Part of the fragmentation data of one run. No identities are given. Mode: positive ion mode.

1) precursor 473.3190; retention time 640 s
peak_mz & rel. int. \\
455.147 & 100 \\
429.197 & 88 \\
416.236 & 52 \\
416.142 & 52 \\
415.145 & 43 \\
413.283 & 48 \\
373.000 & 86 \\
315.179 & 45 \\
315.158 & 52 \\
313.804 & 45 \\
269.040 & 43 \\
264.015 & 74 \\
229.095 & 60 \\
108.975 & 48 \\

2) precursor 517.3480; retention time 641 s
peak_mz & rel. int. \\
496.184 & 100 \\
472.174 & 70 \\
435.029 & 70 \\
300.050 & 67 \\
262.755 & 81 \\
245.114 & 74 \\
244.839 & 67 \\
185.891 & 78 \\
167.033 & 89 \\

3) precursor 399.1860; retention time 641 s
peak_mz & rel. int. \\
317.091 & 56 \\
316.165 & 29 \\
315.156 & 24 \\
296.109 & 100 \\
281.843 & 25 \\
257.193 & 40 \\
251.158 & 24 \\
210.931 & 24 \\
181.091 & 28 \\
171.001 & 24 \\
146.104 & 24 \\
135.075 & 29 \\
101.116 & 32 \\

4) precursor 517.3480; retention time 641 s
peak_mz & rel. int. \\
517.348 & 82 \\
450.102 & 37 \\
437.127 & 37 \\
435.225 & 37 \\
425.182 & 35 \\
417.256 & 41 \\
381.149 & 39 \\
346.995 & 57 \\
326.854 & 100 \\
315.203 & 45 \\
239.754 & 39 \\
234.069 & 43 \\
161.211 & 45 \\
140.907 & 47 \\
80.947 & 43 \\

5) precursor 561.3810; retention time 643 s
peak_mz & rel. int. \\
561.380 & 100 \\
521.181 & 35 \\
476.161 & 24 \\
463.921 & 25 \\
462.889 & 23 \\
440.150 & 30 \\
437.057 & 23 \\
399.936 & 30 \\
372.895 & 26 \\
351.204 & 23 \\
338.048 & 23 \\
335.096 & 26 \\
300.812 & 31 \\
286.896 & 31 \\
230.942 & 67 \\
228.919 & 26 \\
219.059 & 26 \\
179.073 & 26 \\

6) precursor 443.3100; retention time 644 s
peak_mz & rel. int. \\
412.962 & 30 \\
403.184 & 32 \\
363.058 & 100 \\
324.907 & 52 \\
314.762 & 36 \\
308.123 & 30 \\
296.118 & 48 \\
280.110 & 73 \\
275.109 & 52 \\
274.793 & 36 \\
260.093 & 39 \\
252.182 & 36 \\
239.049 & 45 \\
233.122 & 64 \\
217.008 & 59 \\
209.083 & 33 \\
139.008 & 29 \\
117.966 & 50 \\

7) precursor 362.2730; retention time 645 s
peak_mz & rel. int. \\
362.275 & 96 \\
345.169 & 75 \\
303.225 & 83 \\
280.140 & 100 \\
246.228 & 79 \\
195.887 & 92 \\
159.114 & 100 \\

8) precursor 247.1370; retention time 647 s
peak_mz & rel. int. \\
229.167 & 4 \\
221.131 & 8 \\
220.177 & 6 \\
206.997 & 6 \\
205.048 & 4 \\
204.122 & 4 \\
176.106 & 4 \\
165.112 & 17 \\
148.087 & 20 \\
145.101 & 5 \\
135.121 & 7 \\
125.094 & 6 \\
125.085 & 4 \\
125.007 & 5 \\
124.088 & 100 \\
106.983 & 13 \\
94.066 & 6 \\
83.062 & 6 \\

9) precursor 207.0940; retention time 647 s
peak_mz & rel. int. \\
166.097 & 3 \\
148.098 & 14 \\
148.088 & 28 \\
125.967 & 7 \\
124.993 & 6 \\
124.972 & 9 \\
124.964 & 10 \\
124.086 & 11 \\
124.078 & 6 \\
109.111 & 7 \\
100.011 & 6 \\
97.959 & 4 \\
85.053 & 5 \\
84.960 & 100 \\
84.046 & 4 \\
83.069 & 4 \\
83.062 & 16 \\
66.037 & 7 \\

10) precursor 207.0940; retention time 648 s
peak_mz & rel. int. \\
167.129 & 3 \\
165.115 & 5 \\
165.110 & 4 \\
163.126 & 3 \\
148.091 & 10 \\
148.084 & 13 \\
138.037 & 4 \\
127.948 & 5 \\
126.052 & 3 \\
125.988 & 5 \\
124.967 & 21 \\
124.092 & 23 \\
121.099 & 3 \\
100.956 & 3 \\
98.961 & 15 \\
97.962 & 4 \\
84.959 & 100 \\
83.060 & 14 \\

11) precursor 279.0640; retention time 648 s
peak_mz & rel. int. \\
202.052 & 12 \\
201.046 & 100 \\
173.055 & 3 \\

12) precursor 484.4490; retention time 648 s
peak_mz & rel. int. \\
444.218 & 5 \\
402.014 & 13 \\
397.234 & 10 \\
385.814 & 5 \\
350.033 & 5 \\
335.252 & 5 \\
306.253 & 6 \\
283.255 & 6 \\
257.268 & 5 \\
256.266 & 100 \\
256.245 & 6 \\
255.235 & 37 \\
255.226 & 10 \\
252.896 & 11 \\
228.237 & 8 \\
227.004 & 4 \\
195.080 & 5 \\
163.043 & 4 \\

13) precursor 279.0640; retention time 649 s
peak_mz & rel. int. \\
202.053 & 11 \\
201.046 & 100 \\
173.049 & 2 \\

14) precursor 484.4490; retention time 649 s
peak_mz & rel. int. \\
425.312 & 8 \\
388.955 & 8 \\
385.824 & 14 \\
385.177 & 11 \\
308.329 & 9 \\
283.171 & 11 \\
274.276 & 11 \\
274.265 & 9 \\
257.265 & 29 \\
256.274 & 37 \\
256.263 & 100 \\
256.242 & 8 \\
255.239 & 86 \\
255.230 & 67 \\
255.215 & 21 \\
242.176 & 9 \\
175.896 & 11 \\
166.972 & 12 \\

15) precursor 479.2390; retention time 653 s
peak_mz & rel. int. \\
415.274 & 4 \\
380.917 & 4 \\
368.142 & 7 \\
367.147 & 30 \\
367.131 & 27 \\
320.171 & 4 \\
319.171 & 20 \\
318.163 & 100 \\
317.153 & 18 \\
294.038 & 3 \\
206.040 & 6 \\
206.030 & 5 \\
205.031 & 4 \\
205.023 & 6 \\
183.083 & 3 \\
157.063 & 24 \\
156.054 & 53 \\
90.976 & 3 \\

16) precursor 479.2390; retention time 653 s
peak_mz & rel. int. \\
367.153 & 13 \\
367.132 & 43 \\
319.177 & 11 \\
319.162 & 21 \\
318.164 & 100 \\
317.154 & 20 \\
300.155 & 7 \\
287.081 & 14 \\
206.046 & 4 \\
206.031 & 12 \\
205.046 & 9 \\
205.034 & 14 \\
193.128 & 5 \\
158.067 & 4 \\
157.064 & 17 \\
156.062 & 26 \\
156.053 & 37 \\
108.077 & 9 \\

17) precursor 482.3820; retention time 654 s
peak_mz & rel. int. \\
441.301 & 23 \\
441.138 & 6 \\
405.949 & 7 \\
385.174 & 6 \\
324.179 & 12 \\
287.084 & 6 \\
283.172 & 28 \\
269.866 & 7 \\
261.973 & 11 \\
228.197 & 6 \\
177.116 & 39 \\
160.088 & 6 \\
139.039 & 5 \\
134.096 & 10 \\
133.084 & 100 \\
131.069 & 5 \\
107.970 & 18 \\
89.062 & 62 \\

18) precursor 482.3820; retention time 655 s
peak_mz & rel. int. \\
442.307 & 6 \\
441.313 & 8 \\
404.312 & 6 \\
354.246 & 5 \\
317.926 & 5 \\
292.139 & 5 \\
283.173 & 39 \\
221.146 & 8 \\
220.936 & 8 \\
202.015 & 5 \\
177.122 & 20 \\
177.111 & 13 \\
157.065 & 9 \\
133.086 & 100 \\
117.098 & 5 \\
108.959 & 8 \\
89.071 & 10 \\
89.061 & 55 \\

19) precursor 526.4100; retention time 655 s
peak_mz & rel. int. \\
491.387 & 7 \\
387.822 & 4 \\
386.180 & 6 \\
328.212 & 3 \\
328.192 & 4 \\
327.207 & 22 \\
284.187 & 4 \\
283.177 & 5 \\
239.158 & 4 \\
219.121 & 3 \\
195.135 & 7 \\
195.120 & 4 \\
178.118 & 5 \\
177.113 & 25 \\
134.089 & 3 \\
133.087 & 100 \\
90.062 & 5 \\
89.059 & 39 \\

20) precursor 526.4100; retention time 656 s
peak_mz & rel. int. \\
426.842 & 3 \\
368.937 & 6 \\
328.200 & 13 \\
327.217 & 19 \\
327.203 & 40 \\
327.179 & 5 \\
324.196 & 5 \\
256.956 & 4 \\
239.157 & 8 \\
239.143 & 3 \\
237.924 & 3 \\
221.136 & 6 \\
200.867 & 3 \\
178.112 & 3 \\
177.115 & 17 \\
133.090 & 100 \\
89.060 & 51 \\
87.045 & 6 \\

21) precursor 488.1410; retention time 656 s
peak_mz & rel. int. \\
433.423 & 37 \\
421.886 & 88 \\
365.164 & 54 \\
317.104 & 60 \\
269.217 & 57 \\
227.020 & 45 \\
186.096 & 100 \\
175.058 & 37 \\

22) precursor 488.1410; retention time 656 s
peak_mz & rel. int. \\
485.786 & 50 \\
432.967 & 48 \\
421.227 & 46 \\
387.217 & 81 \\
385.054 & 100 \\
345.049 & 48 \\
315.107 & 52 \\
217.204 & 56 \\
52.958 & 65 \\

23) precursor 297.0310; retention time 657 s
peak_mz & rel. int. \\
282.046 & 10 \\
281.074 & 10 \\
281.053 & 100 \\
281.039 & 21 \\
279.229 & 9 \\
266.018 & 15 \\
265.032 & 16 \\
265.018 & 73 \\
256.273 & 14 \\
256.262 & 29 \\
249.981 & 7 \\
248.995 & 40 \\
248.986 & 23 \\
243.164 & 7 \\
187.055 & 10 \\
141.917 & 12 \\
95.090 & 11 \\
81.073 & 11 \\

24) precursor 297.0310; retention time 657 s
peak_mz & rel. int. \\
282.049 & 13 \\
281.053 & 100 \\
266.029 & 13 \\
266.016 & 29 \\
265.022 & 97 \\
256.272 & 8 \\
250.287 & 11 \\
250.009 & 10 \\
249.990 & 19 \\
248.990 & 58 \\
239.200 & 9 \\
238.980 & 9 \\
219.149 & 15 \\
208.040 & 11 \\
207.037 & 33 \\
95.086 & 13 \\
83.056 & 10 \\
81.079 & 10 \\

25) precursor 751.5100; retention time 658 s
peak_mz & rel. int. \\
751.520 & 100 \\
748.470 & 2 \\
730.264 & 2 \\
711.013 & 1 \\
649.338 & 2 \\
624.997 & 1 \\
619.015 & 2 \\
443.163 & 1 \\
439.010 & 1 \\
333.164 & 2 \\
291.047 & 1 \\

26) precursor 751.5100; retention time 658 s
peak_mz & rel. int. \\
751.521 & 100 \\
710.970 & 2 \\
669.919 & 1 \\
659.036 & 1 \\
639.997 & 2 \\
547.925 & 2 \\
507.713 & 1 \\
300.133 & 2 \\

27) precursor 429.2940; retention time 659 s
peak_mz & rel. int. \\
384.138 & 44 \\
345.033 & 48 \\
331.177 & 42 \\
306.864 & 52 \\
306.244 & 38 \\
301.084 & 100 \\
297.089 & 40 \\
268.161 & 40 \\
231.079 & 38 \\
219.093 & 38 \\
189.018 & 65 \\
175.041 & 65 \\
144.051 & 50 \\
82.071 & 42 \\

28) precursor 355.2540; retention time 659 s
peak_mz & rel. int. \\
339.164 & 19 \\
320.190 & 31 \\
281.140 & 26 \\
273.024 & 18 \\
267.003 & 21 \\
256.862 & 20 \\
255.881 & 39 \\
254.873 & 100 \\
252.139 & 20 \\
239.162 & 18 \\
236.136 & 23 \\
234.141 & 19 \\
210.882 & 51 \\
208.135 & 22 \\
171.003 & 33 \\
146.037 & 27 \\
134.993 & 24 \\
80.946 & 20 \\

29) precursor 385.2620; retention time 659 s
peak_mz & rel. int. \\
377.985 & 60 \\
357.183 & 51 \\
345.228 & 80 \\
344.224 & 57 \\
267.126 & 69 \\
255.881 & 51 \\
244.970 & 57 \\
240.029 & 100 \\
239.089 & 60 \\
228.122 & 51 \\
223.082 & 51 \\
217.101 & 69 \\
216.861 & 69 \\
190.997 & 83 \\
183.043 & 54 \\
175.826 & 51 \\
164.981 & 69 \\
114.078 & 60 \\

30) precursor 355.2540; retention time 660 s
peak_mz & rel. int. \\
279.943 & 40 \\
274.011 & 33 \\
255.877 & 100 \\
254.878 & 32 \\
254.865 & 32 \\
240.169 & 32 \\
203.173 & 33 \\
197.098 & 33 \\
195.064 & 42 \\
187.073 & 35 \\
175.033 & 32 \\
164.871 & 30 \\
159.950 & 47 \\
143.966 & 47 \\
120.058 & 98 \\
109.026 & 30 \\
105.068 & 30 \\
96.083 & 38 \\

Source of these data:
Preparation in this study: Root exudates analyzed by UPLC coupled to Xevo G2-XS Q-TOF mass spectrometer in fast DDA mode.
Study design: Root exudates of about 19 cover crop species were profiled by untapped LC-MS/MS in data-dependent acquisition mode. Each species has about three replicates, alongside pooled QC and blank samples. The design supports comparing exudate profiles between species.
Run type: pooled QC
Dataset: CoverCrop RootExudates LCMS/MS DDA
